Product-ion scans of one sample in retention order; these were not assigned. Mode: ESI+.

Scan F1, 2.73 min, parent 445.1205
strong (>30%): 136.0370 229.0904 235.0778 383.1223
medium (5-30%): 86.0705 120.0462 127.0503 137.0404 155.0375 217.0726 230.0924 236.0816 245.0593 263.0652 286.0965 360.0932 384.1257 399.0909 400.0921
weak (<5%): 218.0734

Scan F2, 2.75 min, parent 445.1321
strong (>30%): 136.0403 229.0961 235.0837 383.1306 399.1025
medium (5-30%): 86.0735 116.0401 119.0172 120.0484 127.0531 137.0436 155.0420 183.1040 217.0780 236.0878 245.0665 263.0733 286.1039 384.1368 400.1022
weak (<5%): 230.0999 264.0737

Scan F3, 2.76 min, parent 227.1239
strong (>30%): 86.0754 227.1244
medium (5-30%): 98.0737 114.0645 154.1243 182.1113 199.1356
weak (<5%): 87.0767 115.0265 155.1274 168.0310 181.0565 182.0409 183.0541

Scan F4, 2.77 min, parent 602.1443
strong (>30%): 116.0466 120.0556 217.0902 245.0788 340.0655 360.1196 459.1160 487.1046
medium (5-30%): 86.0794 167.0486 215.0431 218.0928 229.1094 243.0309 246.0818 263.0854 265.1025 341.0676 361.1240 460.1172 488.1114 602.1468
weak (<5%): 155.0476 160.0173 230.0663 257.0414

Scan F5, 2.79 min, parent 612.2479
strong (>30%): 174.0354 199.1090 245.0715 259.1107 287.1006 344.1224
medium (5-30%): 84.0288 86.0801 101.0524 118.0642 120.0588 169.1043 171.1187 175.0392 195.0787 197.0936 199.0727 217.0957 227.0635 229.1146 246.0734 260.1129 288.1035 296.1464 298.1615 342.1227 345.1254 395.1966 455.1857 583.2231 584.2263
weak (<5%): 126.0323 200.1112 229.0790 427.1948

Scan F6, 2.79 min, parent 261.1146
strong (>30%): 86.0807 120.0589 261.1143
medium (5-30%): 105.0513 113.0142 114.0706 121.0614 129.0470 188.1101 216.1007 233.1251
weak (<5%): 103.0344 234.1304

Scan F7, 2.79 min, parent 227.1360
strong (>30%): 86.0805 227.1358
medium (5-30%): 114.0699 154.1296 182.1210 199.1465
weak (<5%): 87.0821 98.0774 143.0926 180.0520 190.0530 200.0335 211.0716

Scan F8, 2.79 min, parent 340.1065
strong (>30%): 212.0811 234.0829 340.1066
medium (5-30%): 86.0811 107.0303 116.0499 168.0242 185.0738 195.0576 233.0753 235.0863 325.1457
weak (<5%): 190.0655 219.0615

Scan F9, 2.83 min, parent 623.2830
strong (>30%): 229.1336
medium (5-30%): 212.0830 230.1367 281.1235 309.1155 395.1569 440.2095 606.2578 607.2604
weak (<5%): 156.0867 167.0649

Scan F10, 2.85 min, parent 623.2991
strong (>30%): 229.1390
medium (5-30%): 86.0895 167.0711 212.0884 213.1460 217.1190 230.1420 281.1305 309.1232 378.1399 395.1646 440.2189 606.2733 607.2762
weak (<5%): 120.0715 156.0909 183.1361 195.0641 199.0917

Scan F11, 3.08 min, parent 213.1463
strong (>30%): 213.1468
weak (<5%): 84.0420 86.0956 113.0455 115.0463 139.1245 154.0606 156.0872 161.1357 168.0906 168.1378 169.0684 185.0685 185.1687 187.1048 195.0824 195.1553 211.1451

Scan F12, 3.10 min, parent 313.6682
strong (>30%): 116.0693 178.0602 206.0553 273.1338 301.1292
medium (5-30%): 86.0945 160.0491 179.0643 183.1477 186.0971 188.0455 274.1377 302.1321
weak (<5%): 132.0543 207.0588

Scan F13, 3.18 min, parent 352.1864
strong (>30%): 86.0941 179.1179 235.1075 352.1881
medium (5-30%): 92.0611 116.0716 122.0917 123.0494 124.0607 138.1099 142.0885 144.0827 145.0698 162.1060 166.0973 169.0746 174.1266 180.1191 186.1012 188.0663 190.1261 194.1175 203.1517 207.1310 219.0384 235.0760 236.1060 241.0996 247.1031 252.1083 280.2080 306.1358 307.1960 313.1099 323.2175 334.1503

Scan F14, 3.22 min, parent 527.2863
strong (>30%): 200.0704 271.1442 299.1396
medium (5-30%): 172.0755 201.0732 229.1543 300.1428

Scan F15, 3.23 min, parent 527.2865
strong (>30%): 200.0709 271.1439 299.1401
medium (5-30%): 172.0744 201.0730 229.1542 230.1570 300.1413
weak (<5%): 272.1469

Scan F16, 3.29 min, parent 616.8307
strong (>30%): 180.1001 251.1737 279.1696 307.1626 344.1797
medium (5-30%): 84.0424 86.0959 116.0720 118.0839 120.0776 152.1046 165.0680 181.0997 182.1171 193.1298 199.1066 217.1310 221.1280 223.1799 227.0992 228.1005 229.1523 230.1143 245.1286 247.1288 252.1759 280.1724 326.1675 345.1815 360.1839 381.2098 404.2154 405.2163 445.2391 445.7391 583.3270

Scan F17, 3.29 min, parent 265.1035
strong (>30%): 265.1026
medium (5-30%): 101.1084 110.0695 111.0397 120.0786 153.1016 177.1367 193.0862 208.1075 223.0633 223.1805 247.1837
weak (<5%): 99.0745 123.0921 128.0521 132.0669 138.0764 139.0843 146.0699 147.0016 149.0383 150.0898 151.0840 164.0798 166.0819 177.0619 184.0537 189.0728 190.1237 201.1660 209.0856 222.0329 225.0360 236.1277 248.1304 250.1223

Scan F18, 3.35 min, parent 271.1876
strong (>30%): 271.1866
medium (5-30%): 255.1536
weak (<5%): 88.0771 95.0853 102.0864 123.0749 132.0805 147.0854 152.0301 159.0575 159.0917 166.0617 180.0885 181.0770 186.0426 186.0967 187.1232 195.1425 196.1431 198.0948 200.1449 225.1038 242.0949 243.1100 253.2171 256.1585 269.3326

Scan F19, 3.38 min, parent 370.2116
strong (>30%): 178.0608 229.1552 273.1346 301.1300
medium (5-30%): 86.0953 160.0503 183.1488 188.0453 206.0562 211.1446 230.1564 274.1381 302.1324
weak (<5%): 132.1033

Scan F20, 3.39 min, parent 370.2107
strong (>30%): 178.0604 206.0566 229.1546 273.1345 301.1295
medium (5-30%): 86.0945 160.0488 183.1469 188.0437 211.1439 230.1590 274.1377 302.1314
weak (<5%): 242.1370

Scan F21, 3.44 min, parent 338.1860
strong (>30%): 168.0540 338.1861
medium (5-30%): 162.1011 171.0925 190.0967 218.0915 247.1299
weak (<5%): 77.0057 82.0623 91.0463 93.0382 135.0519 136.0680 143.1266 144.0609 151.0460 163.1157 170.0934 180.0209 183.1438 190.0687 191.1062 199.1197 204.1183 218.1302 219.0989 225.1041 227.1149 232.1064 236.0876 248.1332 255.0770 292.1281 310.1887 315.0687 336.1636

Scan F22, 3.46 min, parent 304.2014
strong (>30%): 248.1375 304.2025
medium (5-30%): 84.0417 109.0714 120.0919 148.0869 176.0796 185.0780 204.0780 205.0824 208.1431 232.1115 237.1054 261.1454 271.1070 293.1523
weak (<5%): 112.1081 118.0912 119.0265 130.9871 140.0530 148.0530 159.0795 170.9851 179.0873 184.0830 187.0192 190.0909 218.0929 219.0964 231.0951 249.1486 263.1010 282.1498 287.0449 302.1878

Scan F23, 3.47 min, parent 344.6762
strong (>30%): 240.2333
medium (5-30%): 86.0943 116.0696 132.1008 183.1759 184.1331 184.1697 212.0738 222.0685 223.1552 240.0735 241.2337 258.1902 268.0703 335.1514
weak (<5%): 118.0868 130.0627 170.0964 234.1353 263.1755 270.1058 336.1642

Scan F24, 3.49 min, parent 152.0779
strong (>30%): 109.0779 117.0448 122.0811 123.0963 129.0676 135.0889 138.0685
medium (5-30%): 81.0457 82.0591 90.0261 92.0520 97.9891 100.0403 101.0321 106.0759 108.0348 109.0427 111.0518 114.0380 123.0430 126.0483 134.0614 140.0519 145.9537 147.0169 149.0248

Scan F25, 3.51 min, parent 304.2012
strong (>30%): 248.1418 304.2033
medium (5-30%): 126.0916 133.0801 136.1302 137.1395 148.0405 148.9916 155.0652 161.0584 162.1112 170.0513 172.0815 176.0554 176.0710 178.0974 182.0886 186.1108 190.1010 191.1108 192.0656 198.1821 210.1355 216.1012 218.0885 219.0933 247.1311 249.1422 258.1376 261.1325 289.1743
weak (<5%): 140.0450 144.0750 145.0698 152.0814 257.1682

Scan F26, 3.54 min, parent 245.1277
strong (>30%): 120.0791 154.0731 245.1303
medium (5-30%): 81.0707 105.0580 113.0343 121.0236 153.0486 168.0800 177.0753 183.9696 191.0200 199.1238 201.0604 217.1288 234.1124 236.0551 236.1319

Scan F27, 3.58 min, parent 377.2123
strong (>30%): 120.0781 148.0769 229.1576 242.0827 287.1461 377.2178
medium (5-30%): 84.9551 86.0950 116.0725 141.0672 143.1163 144.0735 162.0902 166.0833 167.1193 174.0632 175.0023 182.0543 184.1260 192.0772 203.1818 211.1378 212.1466 217.1325 218.1488 220.1036 235.1737 240.0358 263.1477 265.1881 276.2046 280.1840 288.1521 315.1519 361.1729 375.1921

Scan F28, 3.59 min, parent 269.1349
strong (>30%): 269.1342
medium (5-30%): 112.0749 134.0801 136.0656 141.1045 159.0187 219.0612 220.0508 220.2717 231.0850 252.0488
weak (<5%): 88.9907 115.0755 131.0848 143.0724 147.1129 170.9943 195.0956 197.1325 225.2435 241.0511 249.1517 252.2047 261.0704 267.1582

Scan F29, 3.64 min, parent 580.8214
strong (>30%): 207.1482 235.1430
medium (5-30%): 86.0972 120.0794 179.1529 195.1149 208.1576 212.1505 217.1292 227.0962 236.1457 342.1754 344.1820 345.1945
weak (<5%): 199.1089 229.1199 249.1560 254.1468 415.2369 455.2659

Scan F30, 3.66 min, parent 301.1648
strong (>30%): 113.0591 299.1462
medium (5-30%): 86.0943 114.0628 122.0904 161.0007 168.9684 182.0103 205.0586 256.1729 271.2008 272.2043
weak (<5%): 82.0525 151.0859 164.1513 173.0091 188.1138 248.1842 268.0940 283.1156

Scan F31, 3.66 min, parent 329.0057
strong (>30%): 98.9829 174.9912
medium (5-30%): 116.9933 146.0581 159.0897 188.0692 205.0986 285.2000
weak (<5%): 118.0652 281.1636

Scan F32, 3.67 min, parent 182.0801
strong (>30%): 153.1398 182.0824
medium (5-30%): 90.9523 95.0716 98.9855 105.9561 113.9558 114.0574 123.0896 127.0164 127.9666 133.0829 135.0925 138.0790 140.0633 147.0728 151.0667 152.0882 152.8891 155.0480 155.1147 156.1362 157.0770 159.0606 159.9653 163.0955 164.0728 164.1236 168.0863 177.9796
weak (<5%): 97.9901 127.1173 140.9507 156.0635

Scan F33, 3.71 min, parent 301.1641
strong (>30%): 113.0588
medium (5-30%): 104.0490 114.0608 150.0582
weak (<5%): 86.0961 218.0925

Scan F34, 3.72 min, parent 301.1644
strong (>30%): 113.0570
medium (5-30%): 83.0558 83.0853 104.0519 114.0562 133.0409 150.0567 167.0572 187.0826 212.0728 240.1625 244.1761 254.9880 256.1560 277.0459 283.1298
weak (<5%): 89.0573 165.0735 199.0822 231.0897 236.0902 262.1257 301.1673

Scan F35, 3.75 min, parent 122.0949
strong (>30%): 105.0693 122.0982
weak (<5%): 106.0716 114.9503

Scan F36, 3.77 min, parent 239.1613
strong (>30%): 239.1606
medium (5-30%): 82.0643 98.0593 126.0637 200.0835
weak (<5%): 111.0369 121.0887 143.0870 151.1085 155.0468 161.9825 163.0275 178.1177 183.0763 192.1034 197.1313 227.0612

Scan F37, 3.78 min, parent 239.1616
strong (>30%): 239.1634
medium (5-30%): 87.0832 98.0614 111.0450 126.0616 142.0791 168.0574 168.9850 170.0905 178.1228 179.0687 189.0482 197.1270 208.0934 209.0575 216.9917 223.0694 235.1093 237.1468
weak (<5%): 137.1329

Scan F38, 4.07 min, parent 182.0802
strong (>30%): 113.9631 140.0719 153.1370 182.0824
medium (5-30%): 84.0423 86.0921 105.0310 107.0815 111.9679 118.0514 123.0894 125.0772 126.8962 136.0996 138.0566 139.0851 140.9491 147.0870 155.1113 155.9973 156.1393 158.0899 160.9449 164.0708 166.0581 166.1098 169.0643 170.0579 172.0740
weak (<5%): 160.0520

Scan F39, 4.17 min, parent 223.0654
strong (>30%): 209.0131 223.0634
medium (5-30%): 86.1223 97.0658 99.0778 121.0716 126.9686 138.0368 153.0587 158.9952 159.9680 169.0323 169.0941 176.9791 178.9561 189.0223 189.0992 191.0019 194.9726 202.1474 210.0108

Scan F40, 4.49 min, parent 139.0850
strong (>30%): 139.0856
medium (5-30%): 109.0752 121.0769
weak (<5%): 82.0466 96.0590 98.0564 110.0789

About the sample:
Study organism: Escherichia coli
Instrument: maXis 4G
Medium: tryptic soy broth
Material: culture supernatant
Extract: solid-phase extraction, methanol eluate
Title: AMG Bloom Attack
MassIVE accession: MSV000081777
